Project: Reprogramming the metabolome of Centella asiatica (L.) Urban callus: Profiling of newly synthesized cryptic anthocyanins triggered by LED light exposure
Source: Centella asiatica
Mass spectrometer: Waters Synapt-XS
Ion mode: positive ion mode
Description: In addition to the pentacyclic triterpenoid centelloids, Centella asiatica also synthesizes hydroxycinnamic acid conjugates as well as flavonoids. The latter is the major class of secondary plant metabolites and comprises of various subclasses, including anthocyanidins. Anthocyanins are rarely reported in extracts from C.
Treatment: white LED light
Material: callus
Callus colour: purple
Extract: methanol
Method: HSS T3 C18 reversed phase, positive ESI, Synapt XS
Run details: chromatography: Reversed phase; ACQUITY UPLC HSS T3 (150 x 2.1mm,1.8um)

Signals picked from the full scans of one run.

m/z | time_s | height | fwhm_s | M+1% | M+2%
194.132 | 8 | 2.2e2 | 12 | - | -
183.000 | 8 | 2.6e2 | 3 | - | -
158.016 | 9 | 2.4e2 | 3 | - | -
224.143 | 11 | 3.4e2 | 4 | - | -
187.139 | 11 | 2.8e2 | 4 | - | -
224.146 | 11 | 3.1e2 | 6 | - | -
182.999 | 11 | 2.1e2 | 4 | - | -
279.178 | 12 | 2.1e2 | 11 | - | -
182.998 | 17 | 2.4e2 | 4 | - | -
191.010 | 17 | 2.1e2 | 4 | - | -
187.141 | 17 | 2.9e2 | 6 | - | -
224.145 | 18 | 3.9e2 | 25 | - | -
191.008 | 19 | 2.3e2 | 2 | - | -
194.133 | 20 | 2.6e2 | 12 | - | -
174.140 | 21 | 2.5e2 | 3 | - | -
187.140 | 21 | 3.2e2 | 9 | - | -
158.014 | 21 | 3.0e2 | 16 | - | -
200.003 | 22 | 7.2e2 | 17 | - | -
354.310 | 23 | 2.3e2 | 12 | - | -
183.000 | 27 | 2.2e2 | 9 | - | -
182.995 | 29 | 2.2e2 | 2 | - | -
187.140 | 31 | 2.5e2 | 6 | - | -
191.007 | 34 | 2.2e2 | 3 | - | -
280.115 | 35 | 4.4e2 | 7 | - | -
205.085 | 36 | 2.2e2 | 2 | - | -
171.162 | 37 | 3.3e2 | 6 | - | -
182.998 | 37 | 2.3e2 | 3 | - | -
187.141 | 38 | 2.2e2 | 4 | - | -
356.004 | 40 | 3.6e2 | 2 | - | -
311.993 | 40 | 4.1e2 | 1 | - | -
329.011 | 40 | 2.6e2 | 3 | - | -
209.058 | 40 | 2.4e2 | 2 | - | -
358.006 | 40 | 2.2e2 | 4 | - | -
245.018 | 40 | 5.5e2 | 4 | - | -
304.986 | 40 | 4.2e2 | 2 | - | -
397.001 | 40 | 2.9e2 | 2 | - | -
328.009 | 40 | 5.2e2 | 4 | - | -
237.039 | 40 | 4.4e2 | 3 | - | -
379.023 | 40 | 3.8e2 | 4 | - | -
330.010 | 40 | 3.5e2 | 1 | - | -
310.992 | 40 | 2.6e2 | 2 | - | -
209.043 | 40 | 2.4e2 | 2 | - | -
168.125 | 40 | 4.7e2 | 4 | - | -
426.985 | 40 | 3.9e2 | 2 | - | -
554.946 | 40 | 2.2e2 | 4 | - | -
310.996 | 41 | 3.0e2 | 3 | - | -
309.997 | 41 | 7.4e2 | 4 | - | -
227.001 | 41 | 3.9e2 | 2 | - | -
286.975 | 41 | 2.5e2 | 1 | - | -
381.020 | 41 | 2.5e2 | 3 | - | -
351.022 | 41 | 2.5e2 | 2 | - | -
330.013 | 41 | 2.4e2 | 3 | - | -
219.001 | 41 | 4.1e2 | 4 | - | -
337.990 | 41 | 3.0e2 | 4 | - | -
246.015 | 41 | 2.5e2 | 4 | - | -
427.986 | 41 | 2.4e2 | 4 | - | -
304.172 | 41 | 2.4e2 | 4 | - | -
353.970 | 42 | 7.4e2 | 3 | - | -
440.966 | 42 | 6.7e2 | 2 | - | -
169.059 | 42 | 6.7e2 | 5 | - | -
441.964 | 42 | 5.7e2 | 3 | 32 | 20
209.051 | 42 | 4.5e2 | 2 | - | -
234.978 | 42 | 4.2e2 | 4 | - | -
484.941 | 42 | 3.7e2 | 2 | 47 | -
483.950 | 42 | 3.1e2 | 3 | - | -
112.987 | 42 | 2.8e2 | 3 | - | -
355.971 | 42 | 2.6e2 | 2 | - | -
179.070 | 42 | 2.5e2 | 4 | - | -
416.951 | 42 | 2.3e2 | 3 | - | -
170.058 | 42 | 2.3e2 | 4 | - | -
171.057 | 42 | 2.2e2 | 3 | - | -
395.004 | 42 | 7.4e2 | 4 | - | -
371.984 | 42 | 6.5e2 | 4 | - | -
354.972 | 42 | 4.2e2 | 2 | - | -
325.976 | 42 | 3.9e2 | 4 | - | -
171.018 | 42 | 3.8e2 | 4 | - | -
276.009 | 42 | 2.8e2 | 4 | - | -
373.982 | 42 | 2.8e2 | 4 | - | -
372.982 | 42 | 2.7e2 | 3 | - | -
369.949 | 42 | 6.6e2 | 3 | - | -
410.981 | 42 | 6.0e2 | 2 | 28 | -
396.003 | 42 | 3.7e2 | 4 | - | -
144.007 | 42 | 3.6e2 | 3 | - | -
483.931 | 42 | 2.6e2 | 2 | - | -
597.919 | 42 | 2.2e2 | 2 | - | -
216.966 | 42 | 4.7e2 | 3 | - | -
140.972 | 42 | 4.1e2 | 3 | - | -
254.956 | 42 | 3.4e2 | 1 | - | -
499.918 | 42 | 2.2e2 | 2 | - | -
154.015 | 43 | 5.0e2 | 3 | - | -
311.971 | 43 | 4.5e2 | 2 | - | -
209.062 | 43 | 3.2e2 | 2 | - | -
270.938 | 43 | 3.1e2 | 1 | - | -
254.961 | 43 | 3.0e2 | 2 | - | -
256.962 | 43 | 2.3e2 | 1 | - | -
304.983 | 43 | 5.2e2 | 2 | - | -
396.999 | 43 | 3.6e2 | 1 | - | -
372.987 | 43 | 2.4e2 | 1 | - | -
190.995 | 43 | 5.4e2 | 2 | - | -
192.989 | 43 | 4.1e2 | 3 | - | -
149.962 | 43 | 2.2e2 | 1 | - | -
231.080 | 43 | 6.1e2 | 2 | - | -
266.181 | 43 | 5.9e2 | 1 | - | -
194.990 | 43 | 2.8e2 | 2 | - | -
130.097 | 43 | 2.5e2 | 1 | - | -
300.120 | 44 | 4.6e2 | 1 | - | -
272.113 | 44 | 3.4e2 | 1 | - | -
240.047 | 44 | 3.3e2 | 1 | - | -
309.189 | 44 | 2.6e2 | 1 | - | -
292.220 | 44 | 3.4e2 | 3 | - | -
281.073 | 44 | 4.9e2 | 1 | - | -
292.217 | 44 | 3.6e2 | 2 | - | -
449.008 | 44 | 3.6e2 | 1 | - | -
284.152 | 44 | 2.3e2 | 2 | - | -
297.053 | 44 | 2.2e2 | 1 | - | -
291.031 | 44 | 3.7e2 | 2 | - | -
375.236 | 44 | 3.2e2 | 2 | - | -
322.888 | 44 | 2.9e2 | 1 | - | -
319.040 | 45 | 5.6e2 | 1 | - | -
207.066 | 45 | 5.3e2 | 2 | - | -
375.002 | 45 | 4.8e2 | 1 | - | -
486.977 | 45 | 3.4e2 | 3 | - | -
375.245 | 45 | 3.0e2 | 4 | - | -
317.074 | 45 | 2.7e2 | 3 | - | -
404.860 | 45 | 2.5e2 | 1 | - | -
319.044 | 45 | 6.1e2 | 3 | - | -
403.010 | 45 | 5.7e2 | 3 | - | -
387.034 | 45 | 3.6e2 | 2 | - | -
315.973 | 45 | 3.4e2 | 3 | - | -
570.941 | 45 | 3.3e2 | 3 | - | -
307.010 | 45 | 3.2e2 | 2 | - | -
586.919 | 45 | 3.1e2 | 3 | - | -
399.939 | 45 | 2.8e2 | 3 | - | -
185.083 | 45 | 2.7e2 | 1 | - | -
234.006 | 45 | 2.6e2 | 3 | - | -
551.905 | 45 | 2.4e2 | 2 | - | -
626.900 | 45 | 2.4e2 | 2 | - | -
225.040 | 45 | 2.4e2 | 3 | - | -
558.911 | 45 | 2.2e2 | 1 | - | -
588.920 | 45 | 2.2e2 | 1 | - | -
494.843 | 45 | 2.2e2 | 3 | - | -
166.082 | 45 | 2.2e2 | 3 | - | -
192.926 | 45 | 2.1e2 | 3 | - | -
338.210 | 46 | 7.0e2 | 4 | - | -
700.691 | 46 | 4.4e2 | 3 | - | -
298.824 | 46 | 4.2e2 | 1 | - | -
102.062 | 46 | 4.1e2 | 3 | - | -
366.818 | 46 | 3.0e2 | 3 | - | -
512.820 | 46 | 2.9e2 | 3 | - | -
337.024 | 46 | 2.3e2 | 2 | - | -
174.899 | 46 | 7.1e2 | 1 | - | -
532.756 | 46 | 6.1e2 | 3 | - | -
448.786 | 46 | 5.9e2 | 2 | - | -
382.793 | 46 | 5.8e2 | 1 | - | -
550.724 | 46 | 3.4e2 | 2 | - | -
450.785 | 46 | 3.3e2 | 2 | - | -
534.746 | 46 | 3.1e2 | 1 | - | -
600.740 | 46 | 3.0e2 | 2 | - | -
516.778 | 46 | 2.8e2 | 2 | - | -
432.817 | 46 | 2.8e2 | 1 | - | -
786.663 | 46 | 2.2e2 | 1 | - | -
594.784 | 46 | 4.5e2 | 3 | - | -
466.759 | 46 | 3.4e2 | 1 | - | -
678.764 | 46 | 2.9e2 | 3 | - | -
600.752 | 46 | 2.5e2 | 3 | - | -
426.851 | 46 | 7.3e2 | 3 | - | -
502.950 | 46 | 3.6e2 | 2 | - | -
534.762 | 46 | 3.2e2 | 2 | - | -
710.713 | 46 | 2.7e2 | 2 | - | -
696.729 | 46 | 2.5e2 | 2 | - | -
762.715 | 46 | 2.2e2 | 2 | - | -
528.796 | 46 | 7.3e2 | 3 | - | -
510.823 | 46 | 7.2e2 | 3 | - | -
342.885 | 46 | 5.7e2 | 3 | - | -
360.858 | 46 | 5.4e2 | 3 | - | -
246.200 | 46 | 4.9e2 | 3 | - | -
694.733 | 46 | 4.9e2 | 2 | - | -
252.052 | 46 | 4.6e2 | 3 | - | -
628.737 | 46 | 3.6e2 | 3 | - | -
680.760 | 46 | 2.6e2 | 2 | - | -
654.911 | 46 | 2.5e2 | 3 | - | -
420.983 | 46 | 2.5e2 | 2 | - | -
696.715 | 46 | 2.3e2 | 2 | - | -
762.725 | 46 | 2.2e2 | 2 | - | -
626.743 | 47 | 4.8e2 | 3 | - | -
612.765 | 47 | 3.3e2 | 3 | - | -
712.698 | 47 | 2.2e2 | 2 | - | -
610.766 | 47 | 6.7e2 | 2 | - | -
444.828 | 47 | 6.7e2 | 3 | - | -
616.729 | 47 | 3.8e2 | 3 | - | -
784.667 | 47 | 3.2e2 | 1 | - | -
628.725 | 47 | 2.5e2 | 2 | - | -
516.793 | 47 | 2.5e2 | 2 | - | -
778.716 | 47 | 2.1e2 | 3 | - | -
464.770 | 47 | 7.5e2 | 2 | - | -
448.796 | 47 | 6.9e2 | 1 | - | -
382.801 | 47 | 5.7e2 | 1 | - | -
298.832 | 47 | 4.3e2 | 2 | - | -
550.735 | 47 | 2.5e2 | 1 | - | -
702.702 | 47 | 2.3e2 | 3 | - | -
462.803 | 47 | 2.2e2 | 3 | - | -
265.066 | 47 | 2.8e2 | 1 | - | -
198.891 | 47 | 2.2e2 | 2 | - | -
208.987 | 48 | 7.3e2 | 1 | - | -
407.039 | 48 | 5.9e2 | 1 | - | -
296.944 | 48 | 3.8e2 | 1 | - | -
494.894 | 48 | 2.9e2 | 1 | - | -
305.013 | 48 | 3.3e2 | 1 | - | -
156.088 | 49 | 7.3e2 | 2 | - | -
176.908 | 49 | 2.8e2 | 3 | - | -
446.793 | 49 | 2.7e2 | 1 | - | -
167.035 | 49 | 2.6e2 | 1 | - | -
312.852 | 49 | 2.4e2 | 2 | - | -
679.110 | 49 | 6.0e2 | 2 | 28 | 31
173.105 | 49 | 3.7e2 | 1 | - | -
545.169 | 49 | 6.8e2 | 3 | 27 | -
309.081 | 49 | 5.1e2 | 2 | - | -
651.282 | 49 | 4.2e2 | 2 | - | -
617.114 | 49 | 2.6e2 | 1 | - | -
651.294 | 49 | 4.5e2 | 1 | - | -
652.282 | 50 | 6.2e2 | 2 | 24 | -
166.067 | 50 | 5.4e2 | 2 | - | -
624.277 | 50 | 3.8e2 | 2 | 22 | -
279.067 | 50 | 3.7e2 | 2 | - | -
270.129 | 50 | 2.4e2 | 2 | - | -
346.037 | 50 | 4.5e2 | 1 | - | -
229.146 | 50 | 5.4e2 | 2 | - | -
266.144 | 50 | 4.0e2 | 2 | - | -
284.100 | 50 | 3.7e2 | 3 | - | -
276.136 | 50 | 3.0e2 | 2 | - | -
448.198 | 50 | 7.6e2 | 2 | - | -
293.085 | 50 | 3.7e2 | 4 | - | -
463.213 | 50 | 2.3e2 | 2 | - | -
489.230 | 50 | 2.1e2 | 5 | - | -
444.203 | 51 | 6.1e2 | 2 | 28 | -
174.089 | 51 | 4.2e2 | 1 | - | -
145.060 | 51 | 3.4e2 | 3 | - | -
327.138 | 51 | 3.1e2 | 2 | - | -
276.140 | 51 | 2.9e2 | 2 | - | -
434.208 | 51 | 2.6e2 | 4 | - | -
272.109 | 51 | 2.6e2 | 2 | - | -
414.198 | 51 | 2.4e2 | 2 | - | -
284.107 | 51 | 2.4e2 | 2 | - | -
255.117 | 51 | 2.2e2 | 2 | - | -
307.122 | 51 | 5.4e2 | 3 | - | -
253.088 | 51 | 4.8e2 | 3 | - | -
290.118 | 51 | 3.5e2 | 1 | - | -
247.100 | 51 | 5.1e2 | 3 | - | -
259.101 | 51 | 4.1e2 | 4 | - | -
364.106 | 51 | 3.1e2 | 2 | - | -
666.306 | 51 | 2.2e2 | 1 | - | -
261.056 | 51 | 5.7e2 | 2 | - | -
223.077 | 51 | 4.4e2 | 2 | - | -
423.116 | 51 | 3.5e2 | 2 | - | -
241.089 | 51 | 3.0e2 | 2 | - | -
649.263 | 51 | 2.7e2 | 2 | 34 | -
783.288 | 51 | 2.5e2 | 2 | - | -
327.144 | 51 | 2.5e2 | 2 | - | -
684.300 | 51 | 2.2e2 | 3 | - | -
388.211 | 52 | 6.9e2 | 4 | 19 | -
163.072 | 52 | 5.1e2 | 3 | - | -
180.101 | 52 | 5.0e2 | 5 | - | -
343.162 | 52 | 4.7e2 | 5 | - | -
423.123 | 52 | 4.3e2 | 2 | - | -
487.204 | 52 | 3.3e2 | 2 | 35 | -
684.316 | 52 | 3.3e2 | 2 | - | -
235.113 | 52 | 2.9e2 | 1 | - | -
526.160 | 52 | 2.7e2 | 2 | - | -
205.130 | 52 | 2.6e2 | 1 | - | -
414.180 | 52 | 2.6e2 | 2 | - | -
707.230 | 52 | 2.1e2 | 2 | - | -
258.165 | 52 | 7.0e2 | 3 | - | -
476.230 | 52 | 4.6e2 | 2 | - | -
291.150 | 52 | 2.4e2 | 1 | - | -
365.093 | 52 | 2.4e2 | 2 | - | -
310.132 | 52 | 2.3e2 | 2 | - | -
687.231 | 52 | 4.3e2 | 1 | - | -
867.316 | 52 | 2.6e2 | 3 | - | -
244.146 | 52 | 2.3e2 | 3 | - | -
373.202 | 52 | 5.7e2 | 1 | 29 | -
189.142 | 52 | 3.6e2 | 1 | - | -
267.129 | 52 | 3.3e2 | 2 | - | -
706.225 | 52 | 3.2e2 | 2 | - | -
652.293 | 52 | 2.4e2 | 1 | - | -
261.059 | 52 | 6.0e2 | 4 | - | -
220.104 | 52 | 4.6e2 | 2 | - | -
337.186 | 53 | 6.1e2 | 2 | - | -
723.262 | 53 | 5.8e2 | 1 | - | -
348.098 | 53 | 5.5e2 | 3 | - | -
373.198 | 53 | 5.4e2 | 3 | 31 | -
417.180 | 53 | 3.2e2 | 2 | - | -
783.278 | 53 | 2.6e2 | 2 | - | -
244.100 | 53 | 5.2e2 | 3 | - | -
348.093 | 53 | 5.0e2 | 2 | - | -
168.078 | 53 | 3.5e2 | 5 | - | -
273.175 | 53 | 2.7e2 | 2 | - | -
343.150 | 53 | 5.2e2 | 2 | - | -
262.071 | 53 | 3.9e2 | 3 | - | -
702.323 | 53 | 3.7e2 | 2 | - | -
783.267 | 53 | 2.8e2 | 4 | - | -
224.130 | 53 | 2.7e2 | 2 | - | -
325.183 | 53 | 2.4e2 | 3 | - | -
723.252 | 53 | 5.8e2 | 3 | - | -
276.069 | 53 | 4.0e2 | 3 | - | -
404.208 | 53 | 3.6e2 | 3 | - | -
475.204 | 53 | 2.1e2 | 4 | - | -
276.139 | 54 | 2.7e2 | 3 | - | -
282.140 | 54 | 7.3e2 | 2 | - | -
482.066 | 54 | 5.3e2 | 1 | - | -
525.209 | 54 | 4.2e2 | 2 | - | -
343.144 | 54 | 4.0e2 | 2 | - | -
353.094 | 54 | 3.7e2 | 2 | - | -
216.114 | 54 | 3.7e2 | 2 | - | -
301.133 | 54 | 3.6e2 | 1 | - | -
220.047 | 54 | 3.6e2 | 3 | - | -
352.093 | 54 | 3.3e2 | 2 | - | -
354.136 | 54 | 2.5e2 | 3 | - | -
194.063 | 54 | 2.3e2 | 2 | - | -
293.107 | 54 | 2.1e2 | 3 | - | -
433.207 | 54 | 7.3e2 | 5 | - | -
707.275 | 54 | 4.8e2 | 3 | 32 | -
198.111 | 54 | 4.1e2 | 5 | - | -
418.187 | 54 | 3.8e2 | 2 | - | -
148.108 | 54 | 3.2e2 | 2 | - | -
797.187 | 54 | 2.2e2 | 1 | - | -
317.122 | 54 | 6.1e2 | 1 | - | -
164.086 | 54 | 5.4e2 | 3 | - | -
362.181 | 54 | 5.0e2 | 5 | - | -
335.118 | 54 | 4.4e2 | 2 | - | -
349.160 | 54 | 3.7e2 | 1 | - | -
152.069 | 54 | 2.7e2 | 2 | - | -
264.076 | 54 | 2.4e2 | 3 | - | -
463.177 | 54 | 2.4e2 | 1 | - | -
156.088 | 54 | 6.3e2 | 2 | - | -
205.132 | 54 | 5.2e2 | 3 | - | -
293.089 | 54 | 2.8e2 | 2 | - | -
379.094 | 54 | 2.6e2 | 1 | - | -
513.156 | 54 | 2.6e2 | 2 | - | -
455.046 | 54 | 2.3e2 | 1 | - | -
418.256 | 54 | 2.3e2 | 1 | - | -
288.134 | 55 | 5.8e2 | 2 | - | -
220.136 | 55 | 5.1e2 | 2 | - | -
266.089 | 55 | 4.1e2 | 1 | - | -
247.063 | 55 | 3.9e2 | 2 | - | -
263.105 | 55 | 3.4e2 | 3 | - | -
418.245 | 55 | 3.0e2 | 2 | - | -
411.130 | 55 | 2.5e2 | 3 | - | -
362.126 | 55 | 2.4e2 | 1 | - | -
287.157 | 55 | 2.1e2 | 2 | - | -
342.161 | 55 | 5.9e2 | 3 | - | -
446.183 | 55 | 3.2e2 | 2 | - | -
436.178 | 55 | 3.0e2 | 3 | - | -
258.129 | 55 | 6.1e2 | 3 | - | -
216.109 | 55 | 5.8e2 | 1 | - | -
321.082 | 55 | 5.6e2 | 2 | - | -
355.236 | 55 | 4.6e2 | 2 | - | -
622.301 | 55 | 3.6e2 | 2 | - | -
374.138 | 55 | 3.6e2 | 1 | - | -
231.066 | 55 | 3.5e2 | 3 | - | -
280.162 | 55 | 3.4e2 | 2 | - | -
314.143 | 55 | 3.2e2 | 1 | - | -
502.254 | 55 | 2.9e2 | 1 | - | -
328.184 | 55 | 2.8e2 | 2 | - | -
209.071 | 55 | 2.8e2 | 1 | - | -
346.153 | 55 | 2.7e2 | 2 | - | -
426.196 | 55 | 2.6e2 | 2 | - | -
304.178 | 55 | 2.3e2 | 2 | - | -
418.167 | 55 | 7.6e2 | 1 | - | -
289.074 | 55 | 7.6e2 | 2 | - | -
201.067 | 55 | 7.2e2 | 2 | - | -
204.148 | 55 | 6.8e2 | 1 | - | -
256.148 | 55 | 6.5e2 | 1 | - | -
271.093 | 55 | 4.9e2 | 2 | - | -
364.185 | 55 | 4.8e2 | 2 | - | -
172.073 | 55 | 4.8e2 | 2 | - | -
188.117 | 55 | 4.1e2 | 2 | - | -
476.225 | 55 | 3.6e2 | 2 | 31 | -
213.140 | 55 | 3.5e2 | 1 | - | -
283.053 | 55 | 3.4e2 | 1 | - | -
159.104 | 55 | 3.4e2 | 1 | - | -
169.049 | 55 | 3.4e2 | 2 | - | -
230.131 | 55 | 3.3e2 | 2 | - | -
610.245 | 55 | 3.2e2 | 1 | - | -
244.146 | 55 | 3.0e2 | 1 | - | -
190.142 | 55 | 2.9e2 | 2 | - | -
300.148 | 55 | 2.6e2 | 2 | - | -
224.107 | 55 | 2.4e2 | 1 | - | -
409.137 | 55 | 2.4e2 | 2 | - | -
418.171 | 56 | 7.2e2 | 2 | 26 | -
252.127 | 56 | 5.4e2 | 2 | - | -
192.048 | 56 | 4.3e2 | 2 | - | -
334.182 | 56 | 3.9e2 | 2 | - | -
147.056 | 56 | 3.8e2 | 1 | - | -
270.177 | 56 | 3.6e2 | 3 | - | -
380.219 | 56 | 2.9e2 | 2 | - | -
723.272 | 56 | 2.1e2 | 4 | - | -
194.135 | 56 | 5.6e2 | 2 | - | -
259.116 | 56 | 5.0e2 | 2 | - | -
611.108 | 56 | 4.4e2 | 2 | - | -
196.115 | 56 | 4.3e2 | 1 | - | -
